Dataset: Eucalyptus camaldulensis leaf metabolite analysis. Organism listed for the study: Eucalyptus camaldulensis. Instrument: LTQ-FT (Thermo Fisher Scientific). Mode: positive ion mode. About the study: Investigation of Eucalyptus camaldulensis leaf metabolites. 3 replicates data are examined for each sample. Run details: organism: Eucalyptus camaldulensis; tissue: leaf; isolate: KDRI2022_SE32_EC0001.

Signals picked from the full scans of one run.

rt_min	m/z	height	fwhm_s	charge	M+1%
31.96	925.370	1.1e5	11	-	-
32.01	502.229	1.5e5	12	-	-
32.12	378.035	1.8e5	35	-	-
32.16	659.125	3.1e5	12	1	20
32.21	601.120	5.1e5	13	1	26
32.21	623.102	1.9e5	13	1	22
32.21	235.181	1.3e5	7	1	19
32.21	618.146	1.1e5	13	1	28
32.31	397.150	4.5e5	12	1	18
32.31	436.218	3.7e5	8	1	24
32.31	859.360	3.1e5	10	1	45
32.31	419.179	1.3e5	10	1	21
32.31	419.198	1.0e5	10	1	22
32.35	419.192	1.1e6	10	1	19
32.35	441.174	3.8e5	10	1	22
32.35	378.036	2.1e5	12	1	15
32.35	854.404	1.9e5	10	1	45
32.35	235.181	1.5e5	30	1	16
32.35	610.285	1.3e5	352	-	-
32.35	647.258	9.6e4	10	2	60
32.35	837.379	7.8e4	8	1	48
32.45	480.244	9.6e4	8	1	18
32.51	658.199	2.1e5	13	1	35
32.51	663.154	1.9e5	13	1	28
32.51	641.172	1.7e5	11	1	28
32.66	376.040	1.6e5	8	-	-
32.66	378.037	1.5e5	6	-	-
32.69	235.181	1.5e5	8	-	-
32.69	350.218	1.0e5	8	-	-
32.71	355.173	3.4e5	8	1	12
32.71	378.036	1.9e5	26	-	-
32.74	371.207	1.3e5	10	1	19
32.77	725.374	8.9e4	10	1	35
32.80	355.173	4.2e5	11	1	17
32.80	376.040	1.7e5	8	-	-
32.80	687.358	9.8e4	11	1	36
32.86	376.038	1.7e5	8	-	-
32.95	376.038	1.6e5	10	-	-
33.04	398.153	4.7e5	13	1	9
33.06	397.139	5.2e5	11	1	16
33.06	583.164	1.7e5	8	1	17
33.08	397.150	2.8e6	11	1	18
33.08	378.037	1.8e5	5	-	-
33.10	570.253	1.0e5	11	1	38
33.13	485.203	5.5e5	6	1	30
33.13	548.272	2.8e5	11	1	21
33.19	502.229	3.9e5	13	1	22
33.19	376.039	1.8e5	12	-	-
33.19	378.037	1.4e5	8	-	-
33.19	991.382	1.3e5	11	1	45
33.19	969.401	1.1e5	10	1	50
33.19	507.185	1.0e5	14	1	24
33.22	986.427	1.1e5	10	1	55
33.32	471.221	7.8e5	12	1	30
33.32	466.265	2.4e5	12	1	24
33.32	471.205	1.1e5	12	1	28
33.32	449.239	9.4e4	10	1	19
33.38	378.037	1.9e5	6	-	-
33.54	1019.341	8.9e4	13	1	55
33.54	997.358	8.3e4	13	1	48
33.57	521.164	1.9e5	15	1	21
33.57	481.171	1.8e5	13	1	28
33.57	516.208	1.5e5	15	1	28
33.57	659.126	1.1e5	10	1	29
33.57	311.149	7.8e4	16	-	-
33.62	235.181	1.7e5	37	1	16
33.67	378.036	1.9e5	26	-	-
33.67	556.240	1.4e5	9	1	25
33.67	428.250	1.1e5	6	1	17
33.67	433.205	1.0e5	12	1	16
33.67	561.195	9.9e4	10	1	29
33.67	435.093	9.6e4	9	1	16
33.67	539.213	9.5e4	10	1	38
33.69	388.161	2.4e5	10	1	17
33.69	393.116	1.2e5	9	1	19
33.81	380.033	8.3e4	115	-	-
33.81	395.204	7.8e4	11	1	20
33.84	399.129	3.2e5	9	1	21
33.84	376.039	2.1e5	38	1	19
33.84	578.209	1.8e5	10	1	27
33.84	583.165	1.3e5	10	1	22
33.84	427.195	8.0e4	10	1	23
33.86	235.182	1.7e5	6	-	-
33.86	373.223	1.3e5	7	1	19
33.91	448.218	1.2e5	11	1	14
33.93	385.186	1.8e5	6	-	-
34.00	385.186	1.5e5	6	1	20
34.03	495.184	8.4e4	8	1	29
34.05	463.088	5.1e5	10	1	25
34.05	485.070	1.7e5	10	1	22
34.05	449.108	8.6e4	8	1	21
34.07	235.181	1.6e5	23	-	-
34.12	448.218	8.1e4	10	1	15
34.22	511.179	1.9e5	10	1	27
34.27	376.038	1.8e5	23	-	-
34.27	235.181	1.7e5	23	-	-
34.35	659.183	7.9e4	15	1	20
34.44	378.037	1.4e5	7	-	-
34.47	592.224	1.7e5	9	1	25
34.47	413.145	1.6e5	10	1	27
34.64	495.184	1.3e6	10	1	29
34.64	533.224	8.8e5	8	1	22
34.64	555.206	5.1e5	10	1	26
34.64	967.381	2.3e5	8	1	52
34.64	495.167	1.7e5	10	1	27
34.64	239.128	1.2e5	8	-	-
34.67	473.202	6.3e5	10	1	23
34.67	490.229	5.8e5	10	1	23
34.67	550.250	2.4e5	10	1	25
34.67	311.149	1.1e5	8	1	18
34.67	1022.447	8.7e4	6	1	46
34.67	495.193	8.5e4	11	1	36
34.67	1082.467	8.2e4	6	-	-
34.77	399.240	4.2e5	6	1	21
34.77	378.037	1.7e5	8	-	-
34.77	235.181	1.5e5	13	1	18
34.82	399.238	3.3e5	7	1	27
34.89	425.179	8.6e4	8	-	-
34.94	548.271	1.2e5	8	1	24
34.97	483.223	1.7e5	8	1	22
34.97	235.181	1.2e5	6	-	-
35.00	419.098	5.5e5	9	1	22
35.00	649.251	1.2e5	8	1	37
35.00	561.232	9.5e4	7	-	-
35.00	556.276	9.3e4	7	-	-
35.00	441.080	9.1e4	7	-	-
35.00	380.033	8.8e4	16	-	-
35.05	533.224	4.2e5	9	1	25
35.05	495.184	3.4e5	9	1	24
35.05	555.206	2.3e5	9	1	27
35.05	473.202	8.2e4	9	-	-
35.05	239.128	7.8e4	7	-	-
35.09	235.181	1.8e5	19	1	15
35.09	376.038	1.6e5	8	-	-
35.09	490.229	1.6e5	8	1	24
35.11	485.236	3.8e5	9	1	26
35.11	480.281	1.7e5	9	-	-
35.11	558.292	7.9e4	6	-	-
35.16	378.037	1.6e5	7	-	-
35.16	642.241	1.2e5	9	1	28
35.16	625.214	1.1e5	9	-	-
35.16	647.196	1.1e5	7	-	-
35.23	508.276	1.1e5	9	1	15
35.23	436.218	9.2e4	4	1	26
35.27	549.161	3.5e5	9	1	34
35.30	471.221	1.4e5	7	1	29
35.30	441.174	1.4e5	10	-	-
35.33	652.225	2.7e5	13	1	34
35.33	376.040	1.8e5	9	-	-
35.33	657.180	1.5e5	13	1	34
35.38	635.198	2.3e5	11	1	29
35.53	629.279	9.0e4	10	1	27
35.53	624.324	8.6e4	7	1	30
35.53	466.266	8.0e4	10	-	-
35.55	376.040	2.5e5	7	-	-
35.55	378.036	2.4e5	38	-	-
35.55	516.209	2.2e5	8	1	25
35.55	235.182	1.9e5	7	1	17
35.55	380.035	9.3e4	17	1	16
35.55	539.214	9.2e4	9	1	26
35.58	481.172	2.9e5	10	1	31
35.58	521.164	1.5e5	10	1	18
35.61	376.038	2.1e5	32	1	24
35.61	235.181	1.7e5	30	1	19
35.61	498.292	1.3e5	9	1	21
35.61	637.214	1.2e5	9	1	27
35.61	503.247	8.4e4	9	-	-
35.61	380.033	8.4e4	64	1	18
35.64	405.177	1.1e5	9	1	20
35.77	478.266	7.9e4	7	-	-
35.80	537.269	1.9e5	20	1	31
35.80	515.286	1.5e5	9	1	26
35.80	532.313	1.1e5	7	1	30
35.82	378.037	1.8e5	9	-	-
35.82	376.040	1.7e5	7	-	-
35.87	447.220	3.4e5	7	1	27
35.87	442.265	2.6e5	7	1	24
35.87	871.453	1.6e5	6	1	43
35.87	866.498	1.4e5	6	1	40
35.90	996.541	7.9e4	4	-	-
35.92	572.307	1.4e6	9	1	35
35.92	577.263	1.4e6	9	1	26
35.92	555.281	9.7e5	9	1	32
35.92	1126.582	1.2e5	6	1	59
35.99	235.181	1.9e5	24	-	-
35.99	532.312	1.5e5	8	1	25
36.02	519.183	8.2e4	8	-	-
36.06	497.203	1.0e6	11	1	23
36.06	514.229	2.6e5	9	1	27
36.06	577.227	1.3e5	9	1	26
36.06	555.245	1.1e5	11	-	-
36.10	629.280	9.4e4	12	1	29
36.10	497.212	7.8e4	11	1	25
36.14	483.187	8.3e4	11	-	-
36.18	487.255	2.5e5	5	1	25
36.18	871.456	1.1e5	11	1	47
36.18	329.160	1.0e5	10	1	26
36.18	866.500	1.0e5	11	1	42
36.20	503.192	1.7e5	8	1	37
36.20	311.149	1.3e5	18	1	17
